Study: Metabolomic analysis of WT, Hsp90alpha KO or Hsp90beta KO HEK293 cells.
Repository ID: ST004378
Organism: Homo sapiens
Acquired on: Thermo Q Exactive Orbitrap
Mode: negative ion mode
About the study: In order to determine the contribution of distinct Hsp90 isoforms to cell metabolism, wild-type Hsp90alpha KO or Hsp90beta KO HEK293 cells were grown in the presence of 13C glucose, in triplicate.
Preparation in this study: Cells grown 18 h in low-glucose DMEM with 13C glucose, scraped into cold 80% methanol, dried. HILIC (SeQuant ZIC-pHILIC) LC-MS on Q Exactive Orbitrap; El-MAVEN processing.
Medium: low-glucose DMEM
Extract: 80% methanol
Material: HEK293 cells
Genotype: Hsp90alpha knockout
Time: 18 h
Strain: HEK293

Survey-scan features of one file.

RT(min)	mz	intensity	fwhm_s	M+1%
0.93	128.035	4.1e6	23	-
1.24	138.020	3.2e6	32	-
1.33	128.035	4.2e6	32	-
1.81	417.322	4.8e6	15	25
1.85	138.020	3.2e6	16	-
1.85	389.291	1.4e6	15	23
1.89	128.035	3.9e6	63	-
1.91	283.264	1.2e7	17	20
1.95	281.249	6.7e5	17	19
1.97	255.233	2.5e7	17	17
1.99	138.020	3.2e6	14	-
2.03	227.202	5.0e5	20	14
2.09	257.176	1.2e6	14	17
2.09	98.025	5.2e5	206	-
2.48	138.020	3.2e6	112	-
2.79	143.108	1.3e6	30	9
3.34	129.056	1.9e7	37	7
3.87	168.067	5.1e6	19	9
4.19	115.040	4.0e6	27	6
4.37	111.020	1.6e6	20	5
4.54	128.035	3.2e6	67	-
4.95	190.054	2.8e6	22	8
5.46	112.052	3.0e6	15	5
5.57	128.035	3.0e6	29	-
5.73	73.029	6.7e5	24	-
5.75	85.030	1.5e6	6	-
5.86	85.030	2.4e6	15	4
5.90	245.078	1.5e6	15	10
5.90	281.055	9.1e5	17	10
5.90	305.099	6.1e5	15	16
5.94	128.035	3.0e6	23	-
6.10	138.020	3.0e6	53	-
6.44	195.044	3.5e6	14	4
6.44	192.034	1.3e6	14	8
6.50	164.072	5.2e7	15	10
6.50	128.035	3.1e6	80	-
6.50	246.075	1.3e6	16	12
6.50	351.133	5.4e5	11	21
6.52	147.045	7.6e5	15	12
6.54	138.020	3.2e6	24	-
6.54	89.024	1.2e6	7	-
6.58	90.019	7.7e5	6	-
6.58	101.024	6.1e5	8	-
6.64	87.009	3.1e6	7	4
6.70	87.009	3.4e6	13	4
6.70	90.019	1.4e6	14	-
6.76	130.091	7.1e5	10	-
6.78	138.020	3.4e6	14	-
6.80	132.012	2.0e6	12	4
6.80	88.004	6.0e5	77	-
6.86	176.093	6.6e5	13	10
6.94	138.020	3.4e6	18	-
6.96	267.073	7.6e5	16	14
6.98	437.214	4.6e6	10	22
6.98	254.080	1.8e6	17	10
6.98	300.106	1.6e6	16	11
6.98	129.056	9.8e5	30	-
6.98	459.196	8.2e5	10	22
7.00	218.103	4.0e7	14	10
7.00	281.099	1.0e6	14	9
7.00	276.062	5.3e5	17	14
7.02	115.040	7.6e5	20	-
7.02	144.030	5.4e5	14	7
7.08	130.087	1.1e8	17	7
7.08	89.024	1.5e6	28	-
7.08	115.040	7.1e5	5	-
7.10	212.090	1.4e6	18	10
7.10	101.024	6.5e5	29	-
7.12	130.051	6.4e6	6	5
7.16	88.040	6.1e5	21	-
7.21	181.072	8.7e5	14	7
7.23	115.040	7.3e5	10	-
7.27	166.018	1.4e6	14	6
7.31	190.072	1.4e6	15	8
7.41	181.051	1.7e6	14	9
7.43	138.020	3.4e6	24	-
7.43	285.086	7.2e5	17	15
7.45	203.083	7.7e6	15	12
7.45	199.039	6.8e5	12	-
7.52	148.044	2.4e7	9	6
7.52	160.061	1.6e6	5	-
7.52	230.047	1.1e6	14	7
7.54	89.024	2.3e6	26	-
7.56	131.091	5.6e5	19	-
7.58	138.020	3.3e6	11	-
7.62	160.061	3.7e6	10	7
7.62	92.034	3.2e6	5	-
7.62	128.035	2.9e6	11	-
7.64	243.062	3.1e6	18	10
7.72	89.024	1.2e8	5	6
7.77	112.986	1.4e6	8	-
7.79	138.020	3.3e6	16	-
7.79	204.048	1.3e6	16	-
7.79	92.031	5.4e5	9	-
7.81	89.024	2.4e8	6	0
7.81	116.072	9.2e5	44	-
7.81	179.056	8.2e5	13	5
7.81	182.066	6.8e5	13	-
7.83	92.034	1.1e8	9	0
7.83	201.038	1.6e6	16	8
